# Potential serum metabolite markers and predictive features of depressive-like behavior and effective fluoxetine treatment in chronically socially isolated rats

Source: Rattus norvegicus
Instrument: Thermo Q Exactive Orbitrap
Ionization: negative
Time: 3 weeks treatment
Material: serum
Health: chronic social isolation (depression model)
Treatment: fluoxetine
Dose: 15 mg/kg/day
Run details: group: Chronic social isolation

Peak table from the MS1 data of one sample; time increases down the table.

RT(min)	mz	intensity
6.60	228.0102	2.4e5
6.60	279.6140	2.2e5
6.60	349.0022	2.1e5
6.60	428.9589	2.1e5
6.60	280.6219	1.9e5
6.60	268.0377	1.5e5
6.60	246.0077	1.5e5
6.60	113.0257	1.3e5
6.60	157.0155	9.7e4
6.60	265.1478	8.9e4
6.60	203.0680	8.5e4
6.60	264.0545	6.0e4
6.60	295.0125	6.0e4
6.60	89.0346	5.8e4
6.60	269.0456	5.5e4
6.60	326.9623	5.0e4
6.60	262.9862	4.9e4
6.60	167.0392	4.8e4
6.60	311.1684	4.6e4
6.60	136.9924	4.4e4
6.60	281.0848	3.7e4
6.60	216.0516	2.7e4
6.60	165.0202	2.7e4
6.60	137.9877	2.6e4
6.60	133.0179	2.3e4
6.60	116.0729	2.2e4
6.60	138.9719	2.1e4
6.60	277.0541	2.1e4
6.60	232.9318	2.0e4
6.60	173.0463	1.9e4
6.60	94.0054	1.8e4
6.60	152.9875	1.5e4
6.60	121.0411	1.3e4
6.65	163.0622	4.4e5
6.65	112.9870	4.2e5
6.65	356.0986	3.9e5
6.65	207.9946	3.1e5
6.65	122.9771	3.0e5
6.65	269.0876	2.9e5
6.65	116.9298	2.7e5
6.65	215.0333	2.6e5
6.65	222.0808	2.4e5
6.65	118.9054	2.0e5
6.65	261.0785	1.7e5
6.65	231.9318	1.7e5
6.65	376.6428	1.5e5
6.65	164.0397	1.3e5
6.65	251.0772	1.3e5
6.65	230.9970	1.3e5
6.65	73.0296	1.2e5
6.65	301.0562	1.2e5
6.65	300.0392	1.1e5
6.65	277.0734	1.0e5
6.65	221.0670	1.0e5
6.65	456.2087	9.8e4
6.65	115.0050	9.5e4
6.65	425.1467	8.4e4
6.65	217.0298	8.1e4
6.65	310.0966	8.0e4
6.65	110.9771	7.4e4
6.65	89.0346	7.3e4
6.65	263.0229	6.9e4
6.65	157.0124	6.2e4
6.65	160.8978	6.1e4
6.65	260.0822	5.8e4
6.65	283.1032	5.7e4
6.65	325.1840	5.7e4
6.65	168.0165	5.5e4
6.65	135.0310	5.4e4
6.65	146.0292	5.2e4
6.65	63.9925	4.8e4
6.65	324.9656	4.5e4
6.65	159.0307	4.5e4
6.65	205.0358	4.3e4
6.65	218.0673	4.0e4
6.65	173.0075	4.0e4
6.65	279.1083	3.9e4
6.65	276.0771	3.7e4
6.65	291.1085	3.7e4
6.65	248.0800	3.7e4
6.65	309.1739	3.7e4
6.65	391.0883	3.4e4
6.65	126.9063	3.3e4
6.65	204.0518	3.2e4
6.65	79.9565	3.1e4
6.65	160.0261	3.1e4
6.65	360.1277	3.1e4
6.65	102.9579	2.9e4
6.65	201.0233	2.9e4
6.65	230.0074	2.8e4
6.65	164.8918	2.7e4
6.65	96.9610	2.7e4
6.65	88.0046	2.7e4
6.65	187.0983	2.6e4
6.65	204.9447	2.6e4
6.65	339.1997	2.6e4
6.65	62.9853	2.5e4
6.65	172.0261	2.4e4
6.65	361.1501	2.3e4
6.65	128.9608	2.3e4
6.65	353.2002	2.3e4
6.65	117.9300	2.2e4
6.65	100.0049	2.2e4
6.65	195.0339	2.1e4
6.65	165.0235	2.1e4
6.65	191.0569	2.0e4
6.65	133.9930	2.0e4
6.65	203.0568	1.9e4
6.65	194.0829	1.9e4
6.65	115.0162	1.7e4
6.65	164.0476	1.6e4
6.65	135.0196	1.6e4
6.65	193.0359	1.5e4
6.65	134.9769	1.4e4
6.65	165.0314	1.3e4
6.71	216.0992	5.0e5
6.71	229.0485	1.3e5
6.71	160.8430	1.2e5
6.71	162.8401	9.9e4
6.71	168.0345	9.6e4
6.71	173.0939	9.1e4
6.71	89.0165	7.3e4
6.71	162.8949	7.3e4
6.71	790.5395	6.0e4
6.71	140.0113	5.6e4
6.71	231.0456	4.2e4
6.71	197.0132	4.1e4
6.71	194.9610	3.9e4
6.71	164.8370	3.6e4
6.71	119.9482	3.6e4
6.71	259.9627	3.3e4
6.71	336.1120	3.1e4
6.71	793.5579	3.0e4
6.71	175.0619	2.9e4
6.71	113.0006	2.7e4
6.71	134.0008	2.4e4
6.71	127.0412	2.3e4
6.71	129.9768	2.1e4
6.71	143.0724	2.0e4
6.71	144.9605	2.0e4
6.71	357.0665	1.4e4
6.71	156.0676	1.2e4
6.76	193.0723	7.1e4
6.76	291.0892	5.0e4
6.76	239.0774	4.4e4
6.76	247.0827	4.2e4
6.76	187.8616	3.7e4
6.76	322.0945	2.9e4
6.76	248.9218	2.8e4
6.82	187.0426	2.4e5
6.82	203.0375	2.3e5
6.82	326.0879	1.1e5
6.82	217.0527	5.0e4
6.82	202.0411	4.7e4
6.82	115.0220	4.3e4
6.82	256.0675	3.3e4
6.82	231.0320	1.6e4
6.87	266.0701	4.3e5
6.87	181.0376	3.3e5
6.87	140.9874	2.5e5
6.87	778.5756	1.8e5
6.87	445.0775	1.7e5
6.87	774.5440	1.6e5
6.87	341.1198	1.6e5
6.87	776.5601	1.1e5
6.87	162.0417	8.5e4
6.87	151.0621	5.5e4
6.87	806.6054	3.6e4
6.87	314.1012	1.5e4
6.87	218.0356	1.2e4
6.93	278.1243	5.0e5
6.93	722.5131	3.6e5
6.93	179.0028	2.3e5
6.93	158.0832	1.0e5
6.93	234.1347	2.9e4
6.93	150.0362	8.6e3
6.98	766.5398	3.8e5
6.98	173.9982	3.5e5
6.98	214.9744	1.9e5
6.98	883.5342	1.1e5
6.98	871.5342	1.1e5
6.98	428.9589	1.0e5
6.98	657.2545	7.8e4
6.98	764.5237	7.1e4
6.98	762.5087	6.0e4
6.98	881.5184	3.7e4
6.98	254.0725	3.6e4
6.98	459.0932	3.0e4
6.98	284.1382	2.7e4
6.98	394.1538	2.6e4
6.98	89.0415	1.7e4
7.04	738.5083	1.3e5
7.04	752.5567	1.0e5
7.04	89.0155	7.7e4
7.04	780.5894	5.7e4
7.04	725.5317	2.9e4
7.04	135.0308	2.9e4
7.04	89.0424	2.7e4
7.04	808.6201	1.5e4
7.04	98.9078	1.4e4
7.04	185.1190	1.1e4
7.10	742.5396	5.1e5
7.10	740.5236	1.2e5
7.10	507.2726	7.1e4
7.10	240.9790	4.6e4
7.10	509.2877	4.2e4
7.10	124.0085	3.9e4
7.10	157.0515	1.1e4
7.10	171.1036	8.8e3
7.15	263.0229	2.6e5
7.15	75.0089	1.8e5
7.15	716.5232	1.1e5
7.15	293.1757	7.1e4
7.15	276.0545	6.7e4
7.15	728.5595	6.1e4
7.15	847.5341	4.0e4
7.15	756.5915	3.2e4
7.15	146.0292	2.7e4
7.15	214.9843	2.7e4
7.15	171.9479	2.2e4
7.15	780.5192	1.4e4
7.15	236.1055	1.4e4
7.15	118.0523	9.9e3
7.15	270.0467	9.7e3
7.15	99.0461	9.5e3
7.21	873.5130	9.5e4
7.21	807.5038	8.3e4
7.21	809.5188	6.4e4
7.21	325.0922	4.1e4
7.21	283.0780	2.6e4
7.21	758.6062	1.8e4
7.21	212.0418	1.6e4
7.21	821.5176	1.4e4
7.21	754.5034	1.4e4
7.21	165.0565	1.4e4
7.21	202.0728	1.3e4
7.21	191.9945	1.2e4
7.21	369.0827	1.1e4
7.26	310.0965	4.5e5
7.26	258.0079	4.2e5
7.26	132.8690	2.6e5
7.26	195.0516	1.0e5
7.26	316.1100	7.7e4
7.26	169.0185	7.4e4
7.26	89.0158	6.6e4
7.26	373.0921	6.3e4
7.26	138.0319	4.6e4
7.26	549.1610	3.6e4
7.26	877.5443	3.3e4
7.26	185.0230	3.3e4
7.26	243.0546	3.2e4
7.26	255.0879	2.7e4
7.26	247.0631	2.6e4
7.26	221.0126	2.1e4
7.26	339.0915	1.6e4
7.26	113.9901	9.6e3
7.32	264.0545	2.5e5
7.32	220.9841	2.0e5
7.32	94.9816	2.0e5
7.32	248.0801	1.8e5
7.32	228.0102	1.3e5
7.32	249.0075	1.3e5
7.32	252.0547	1.2e5
7.32	497.1673	1.0e5
7.32	89.0018	6.2e4
7.32	190.0552	3.4e4
7.32	89.0038	3.2e4
7.32	324.1122	2.9e4
7.32	794.5691	2.4e4
7.32	362.0881	2.2e4
7.32	256.0595	2.1e4
7.32	364.1069	1.8e4
7.32	305.0810	1.6e4
7.32	161.0272	1.4e4
7.32	138.8613	1.4e4
7.37	377.0699	1.8e5
7.37	243.1713	1.1e5
7.37	242.0520	8.0e4
7.37	457.0267	4.2e4
7.37	322.0955	4.0e4
7.37	269.0876	3.0e4
7.37	239.0233	2.8e4
7.37	299.0770	2.7e4
7.37	248.9218	2.4e4
7.37	216.9815	1.1e4
7.43	197.8085	2.9e5
7.43	222.0809	2.3e5
7.43	195.8114	2.3e5
7.43	199.8057	1.6e5
7.43	164.0397	1.5e5
7.43	134.8663	1.5e5
7.43	155.8752	1.1e5
7.43	187.8617	9.8e4
7.43	215.0334	9.2e4
7.43	477.1215	7.0e4
7.43	164.8370	6.3e4
7.43	189.8588	5.7e4
7.43	157.8730	5.2e4
7.43	168.9821	4.9e4
7.43	135.0310	4.7e4
7.43	255.8221	4.0e4
7.43	141.8691	3.9e4
7.43	257.8194	3.7e4
7.43	201.8027	2.8e4
7.43	241.0726	2.7e4
7.43	143.8662	1.6e4
7.43	159.8704	1.3e4
7.43	125.8744	1.1e4
7.49	86.0002	2.3e5
7.49	199.9974	1.5e5
7.49	205.9971	1.4e5
7.49	431.0982	1.2e5
7.49	78.9183	8.3e4
7.49	418.0273	7.9e4
7.49	89.0345	5.8e4
7.49	808.5136	5.0e4
7.49	144.1040	4.6e4
7.49	411.1270	3.2e4
7.49	188.0936	3.0e4
7.49	89.0358	2.7e4
7.49	144.9604	1.7e4
7.49	229.9526	1.4e4
7.49	226.0653	1.4e4
7.49	180.0604	1.2e4
7.49	109.0421	1.1e4
7.49	140.0000	9.9e3
7.54	412.9641	3.5e5
7.54	166.0010	3.2e5
7.54	206.9769	2.6e5
7.54	429.0824	2.6e5
7.54	206.7896	2.4e5
7.54	252.0429	1.7e5
7.54	204.7918	1.7e5
7.54	241.7582	1.6e5
7.54	178.8161	1.6e5
7.54	333.0073	1.2e5
7.54	162.0418	8.6e4
7.54	288.6193	7.8e4
7.54	287.6115	5.9e4
7.54	93.0101	4.5e4
7.54	127.0889	3.5e4
7.54	189.9323	2.5e4
7.54	102.9579	1.5e4
7.54	102.9499	1.4e4
7.59	285.7075	4.4e5
7.59	287.7050	4.1e5
7.59	252.7365	3.5e5
7.59	248.7409	2.2e5
7.59	75.0089	2.1e5
7.59	289.7023	1.5e5
7.59	71.0139	1.4e5
7.59	89.0472	1.1e5
7.59	338.0880	1.0e5
7.59	265.0927	7.4e4
7.59	201.8223	7.1e4
7.59	254.7340	7.0e4
7.59	199.8243	6.3e4
7.59	161.0101	5.4e4
7.59	206.9868	4.5e4
7.59	294.0650	4.3e4
7.59	116.0447	7.3e3
7.65	196.0291	3.6e5
7.65	252.0547	2.8e5
7.65	288.9750	9.0e4
7.65	184.9462	8.0e4
7.65	221.9738	6.7e4
7.65	186.9441	6.7e4
7.65	347.0166	6.3e4
7.65	267.8501	6.0e4
7.65	126.0321	6.0e4
7.65	265.8522	5.9e4
7.65	345.0191	5.6e4
7.65	303.7862	5.1e4
7.65	208.0549	3.7e4
7.65	206.0674	2.9e4
7.65	360.0487	2.5e4
7.65	236.0566	2.3e4
7.65	122.8955	1.8e4
7.70	379.6005	4.5e5
7.70	184.8235	2.6e5
7.70	433.2358	2.5e5
7.70	537.1616	2.4e5
7.70	180.8278	2.4e5
7.70	258.9820	2.3e5
7.70	539.1594	2.0e5
7.70	515.1596	1.7e5
7.70	387.6709	1.5e5
7.70	513.1615	1.4e5
7.70	290.6951	1.3e5
7.70	392.0205	1.1e5
7.70	390.0225	1.0e5
7.70	302.6813	9.7e4
7.70	286.9770	9.4e4
7.70	304.6799	9.3e4
7.70	277.7575	8.3e4
7.70	372.0663	7.6e4
7.70	409.2358	6.3e4
7.70	306.6777	6.2e4
7.70	78.9376	5.8e4
7.70	374.0638	5.6e4
